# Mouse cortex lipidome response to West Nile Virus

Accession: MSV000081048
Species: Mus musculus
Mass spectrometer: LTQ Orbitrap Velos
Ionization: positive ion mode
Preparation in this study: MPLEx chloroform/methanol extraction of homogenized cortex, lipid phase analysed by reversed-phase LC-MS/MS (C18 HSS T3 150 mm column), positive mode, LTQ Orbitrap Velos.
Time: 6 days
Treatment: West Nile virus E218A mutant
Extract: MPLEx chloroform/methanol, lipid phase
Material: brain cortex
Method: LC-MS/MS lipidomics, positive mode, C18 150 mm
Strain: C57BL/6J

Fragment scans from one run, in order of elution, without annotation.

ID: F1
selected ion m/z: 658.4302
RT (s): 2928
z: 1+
444.1788 -> I=0.050
445.1822 -> I=0.052
499.2396 -> I=0.089
500.2425 -> I=0.600
501.2453 -> I=1.000
556.3051 -> I=0.201
557.3079 -> I=0.622
613.3694 -> I=0.116

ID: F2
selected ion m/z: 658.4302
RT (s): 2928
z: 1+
516.9980 -> I=0.030
613.3271 -> I=1.000
614.1526 -> I=0.053

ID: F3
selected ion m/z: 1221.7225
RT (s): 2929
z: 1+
499.3430 -> I=1.000
555.3556 -> I=0.254
571.2863 -> I=0.230
573.3950 -> I=0.092
594.5582 -> I=0.172
597.2909 -> I=0.217
610.2137 -> I=0.228
611.3970 -> I=0.361
943.9111 -> I=0.035
961.6917 -> I=0.274
1179.9851 -> I=0.273
1185.8940 -> I=0.151
1189.5988 -> I=0.090
1204.1302 -> I=0.334

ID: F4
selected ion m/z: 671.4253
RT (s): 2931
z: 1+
141.0966 -> I=0.035
194.0826 -> I=0.037
225.1985 -> I=0.048
241.1973 -> I=0.034
253.1534 -> I=0.051
275.0904 -> I=0.063
325.2392 -> I=0.038
385.4333 -> I=1.000
399.4659 -> I=0.039
628.9130 -> I=0.036

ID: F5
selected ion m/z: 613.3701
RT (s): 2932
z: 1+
444.1800 -> I=0.081
445.1826 -> I=0.112
499.2382 -> I=0.055
500.2425 -> I=0.461
501.2453 -> I=1.000
556.3039 -> I=0.050
557.3078 -> I=0.250

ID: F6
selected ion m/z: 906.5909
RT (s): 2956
284.0645 -> I=0.174
355.3160 -> I=0.165
429.0346 -> I=0.407
607.6069 -> I=0.135
627.5837 -> I=0.120
629.7471 -> I=0.134
651.5787 -> I=0.725
653.6666 -> I=0.225
699.7957 -> I=0.200
711.5234 -> I=0.102
721.6637 -> I=0.590
734.7578 -> I=0.133
819.7670 -> I=0.278
843.6808 -> I=0.172
847.7600 -> I=0.165
848.7172 -> I=1.000
852.4171 -> I=0.102
861.4647 -> I=0.099
863.4636 -> I=0.120
874.6494 -> I=0.148
888.5837 -> I=0.674
889.7643 -> I=0.404

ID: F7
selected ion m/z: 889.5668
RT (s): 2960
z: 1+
287.2870 -> I=0.031
341.3199 -> I=0.068
345.2841 -> I=0.049
585.5170 -> I=0.044
599.4185 -> I=0.031
627.5900 -> I=0.226
628.5728 -> I=0.266
629.6245 -> I=1.000
748.7728 -> I=0.031
871.7542 -> I=0.133

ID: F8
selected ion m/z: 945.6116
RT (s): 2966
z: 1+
144.1192 -> I=0.066
195.0113 -> I=0.059
239.2057 -> I=0.050
263.1876 -> I=0.050
339.9162 -> I=0.051
444.9271 -> I=0.052
650.4783 -> I=0.059
652.5140 -> I=0.082
759.4343 -> I=0.104
760.4337 -> I=1.000
789.1065 -> I=0.058
804.4146 -> I=0.117
823.4902 -> I=0.048
873.0469 -> I=0.055

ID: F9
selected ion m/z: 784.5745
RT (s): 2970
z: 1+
183.9964 -> I=1.000
185.0591 -> I=0.274
186.0754 -> I=0.100
344.3683 -> I=0.039
565.6249 -> I=0.041
577.9741 -> I=0.049
599.7900 -> I=0.083
602.6600 -> I=0.043
640.5449 -> I=0.069
643.6108 -> I=0.411
686.5198 -> I=0.075
766.6737 -> I=0.076

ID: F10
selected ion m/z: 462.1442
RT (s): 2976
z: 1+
121.1625 -> I=0.037
146.1794 -> I=0.046
149.0448 -> I=0.265
150.0444 -> I=0.065
168.0572 -> I=0.035
196.1414 -> I=0.043
205.9331 -> I=0.041
298.1890 -> I=0.035
341.0161 -> I=0.204
342.0170 -> I=0.535
359.0282 -> I=0.386
360.0279 -> I=1.000
430.0898 -> I=0.159

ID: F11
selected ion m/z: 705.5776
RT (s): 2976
184.0730 -> I=1.000
185.0767 -> I=0.262
186.0774 -> I=0.112

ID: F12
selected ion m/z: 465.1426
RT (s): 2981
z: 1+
193.1319 -> I=0.179
249.2983 -> I=0.207
309.3866 -> I=0.045
337.2840 -> I=0.165
357.3234 -> I=0.276
375.2766 -> I=0.510
394.2707 -> I=0.353
395.3275 -> I=0.073
407.3902 -> I=0.192
420.9481 -> I=0.245
423.4818 -> I=0.300
448.3182 -> I=1.000

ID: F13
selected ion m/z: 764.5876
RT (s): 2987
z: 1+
184.0729 -> I=1.000
185.0770 -> I=0.034
266.2835 -> I=0.050
370.2712 -> I=0.033
578.5187 -> I=0.031
579.5235 -> I=0.121
623.4966 -> I=0.104
666.4563 -> I=0.059

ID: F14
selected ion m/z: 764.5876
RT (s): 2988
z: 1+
184.0552 -> I=0.600
371.0386 -> I=0.348
376.3150 -> I=0.312
569.2100 -> I=0.173
623.4967 -> I=0.299
666.5988 -> I=1.000
667.3660 -> I=0.423
735.8275 -> I=0.111
736.5381 -> I=0.650
746.7461 -> I=0.363
747.9664 -> I=0.314

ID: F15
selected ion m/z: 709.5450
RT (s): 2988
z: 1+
184.0730 -> I=1.000
185.0767 -> I=0.333
186.0774 -> I=0.255
187.0808 -> I=0.034

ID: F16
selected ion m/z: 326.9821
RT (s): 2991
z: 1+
98.9841 -> I=0.024
233.0371 -> I=0.010
310.9638 -> I=0.006
311.9606 -> I=0.009
326.9835 -> I=1.000

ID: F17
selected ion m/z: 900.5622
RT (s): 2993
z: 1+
305.3375 -> I=0.284
572.3392 -> I=0.720
585.3622 -> I=0.239
591.8538 -> I=0.162
614.6831 -> I=0.191
623.5442 -> I=0.158
634.2942 -> I=0.167
635.5159 -> I=0.353
651.5609 -> I=0.222
715.5441 -> I=0.165
726.7617 -> I=0.255
731.1206 -> I=0.247
752.4700 -> I=0.235
759.4454 -> I=0.179
760.7397 -> I=0.280
766.5249 -> I=0.437
769.6116 -> I=0.210
777.6471 -> I=0.224
784.8182 -> I=0.217
813.4440 -> I=1.000
873.6106 -> I=0.170
882.6095 -> I=0.159

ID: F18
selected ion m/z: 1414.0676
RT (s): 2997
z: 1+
706.6715 -> I=0.873
707.6156 -> I=1.000
708.5729 -> I=0.181
720.5929 -> I=0.135
721.5984 -> I=0.146
722.6228 -> I=0.037
889.6727 -> I=0.049
890.6824 -> I=0.072
1354.0983 -> I=0.044

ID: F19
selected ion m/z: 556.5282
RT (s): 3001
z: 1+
213.0639 -> I=0.081
281.3197 -> I=0.062
429.7792 -> I=0.123
458.4402 -> I=0.121
500.3697 -> I=1.000
501.3228 -> I=0.445
538.1268 -> I=0.074

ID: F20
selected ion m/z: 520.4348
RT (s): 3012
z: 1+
184.0368 -> I=0.166
207.0726 -> I=0.415
211.1485 -> I=0.323
236.0862 -> I=0.934
256.1504 -> I=0.117
264.1767 -> I=0.733
419.1971 -> I=0.191
499.3593 -> I=0.965
502.5619 -> I=1.000

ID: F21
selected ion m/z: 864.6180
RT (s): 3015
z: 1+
183.9072 -> I=0.324
400.4618 -> I=0.924
506.4327 -> I=0.354
536.3818 -> I=0.636
646.3568 -> I=1.000
652.5934 -> I=0.494
777.5417 -> I=0.629

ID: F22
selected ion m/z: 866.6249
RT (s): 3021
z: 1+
341.3303 -> I=0.036
617.7190 -> I=0.033
622.6867 -> I=0.045
627.7551 -> I=0.042
654.5513 -> I=0.049
663.7719 -> I=0.033
681.6909 -> I=0.116
807.6333 -> I=0.184
808.6123 -> I=1.000
821.6328 -> I=0.085
848.6758 -> I=0.173
849.6722 -> I=0.072

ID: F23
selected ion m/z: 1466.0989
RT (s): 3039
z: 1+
732.6895 -> I=0.843
733.6379 -> I=1.000
734.6219 -> I=0.192
746.6716 -> I=0.128
747.6642 -> I=0.156
748.6686 -> I=0.035
915.7435 -> I=0.048
916.7172 -> I=0.067
1406.1052 -> I=0.041

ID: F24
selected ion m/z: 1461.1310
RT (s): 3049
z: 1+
682.3662 -> I=0.059
729.7096 -> I=0.667
730.7746 -> I=0.065
732.4601 -> I=0.744
744.3362 -> I=0.048
746.6313 -> I=0.060
828.4194 -> I=0.092
835.9216 -> I=0.127
915.7825 -> I=1.000
1425.9685 -> I=0.037
1442.8774 -> I=0.047
1451.7891 -> I=0.069

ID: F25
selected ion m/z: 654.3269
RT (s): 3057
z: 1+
157.0969 -> I=0.242
171.0207 -> I=0.249
175.1455 -> I=0.207
176.0417 -> I=0.214
198.1493 -> I=0.431
201.1001 -> I=0.233
202.1452 -> I=0.211
203.1847 -> I=0.388
211.1849 -> I=0.236
214.0408 -> I=0.365
263.2593 -> I=0.390
271.1864 -> I=0.256
341.2845 -> I=0.929
342.3528 -> I=0.581
343.3657 -> I=1.000
344.3956 -> I=0.238
369.3053 -> I=0.302
441.7061 -> I=0.219
479.5840 -> I=0.270
582.6387 -> I=0.244
625.5471 -> I=0.247
637.2283 -> I=0.229

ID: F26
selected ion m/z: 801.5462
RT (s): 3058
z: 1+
94.8879 -> I=0.051
120.9659 -> I=0.186
133.1262 -> I=0.048
184.0727 -> I=1.000
185.0771 -> I=0.086
236.7625 -> I=0.048
333.8881 -> I=0.050
337.3158 -> I=0.050
340.2896 -> I=0.116
342.3071 -> I=0.086
343.3093 -> I=0.079
461.2640 -> I=0.074
699.8824 -> I=0.056
703.4196 -> I=0.062
717.2429 -> I=0.056
742.9970 -> I=0.048
776.7901 -> I=0.047

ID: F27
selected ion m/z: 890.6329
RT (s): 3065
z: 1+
314.2001 -> I=0.062
623.5159 -> I=0.062
629.7693 -> I=0.083
630.7284 -> I=0.052
652.2799 -> I=0.072
671.6122 -> I=0.148
672.7357 -> I=0.082
677.4545 -> I=0.062
705.6608 -> I=0.256
707.5031 -> I=1.000
723.6844 -> I=0.067
766.5747 -> I=0.059
772.7120 -> I=0.050
798.4561 -> I=0.052
803.7163 -> I=0.057
805.6418 -> I=0.061
814.8108 -> I=0.080
830.6296 -> I=0.050
831.5284 -> I=0.398
832.6836 -> I=0.307
836.6436 -> I=0.056
872.6594 -> I=0.220

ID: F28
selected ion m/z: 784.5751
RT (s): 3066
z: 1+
167.0920 -> I=0.035
184.0744 -> I=1.000
185.0735 -> I=0.225
186.0399 -> I=0.077
546.4067 -> I=0.043
577.5325 -> I=0.073
644.4351 -> I=0.068
686.6263 -> I=0.057
697.8586 -> I=0.039
748.5498 -> I=0.053
762.1943 -> I=0.051

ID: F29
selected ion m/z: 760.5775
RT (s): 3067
184.1024 -> I=1.000
184.9957 -> I=0.201
186.0413 -> I=0.111
194.8858 -> I=0.154
220.1214 -> I=0.219
432.3394 -> I=0.165
619.6841 -> I=0.313
663.8624 -> I=0.066
673.6794 -> I=0.339
704.2169 -> I=0.168
717.7919 -> I=0.247

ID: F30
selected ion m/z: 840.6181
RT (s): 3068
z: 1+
100.8852 -> I=0.048
135.9398 -> I=0.054
136.1282 -> I=0.059
167.9686 -> I=0.053
184.0729 -> I=1.000
207.0523 -> I=0.190
214.1271 -> I=0.046
218.0571 -> I=0.222
237.9879 -> I=0.100
239.9030 -> I=0.058
275.2741 -> I=0.052
298.2260 -> I=0.046
313.3330 -> I=0.044
329.9550 -> I=0.051
460.1953 -> I=0.048
512.7841 -> I=0.047
513.5050 -> I=0.053
551.7021 -> I=0.047
578.4595 -> I=0.052
653.5386 -> I=0.081
655.5521 -> I=0.212
657.3834 -> I=0.898
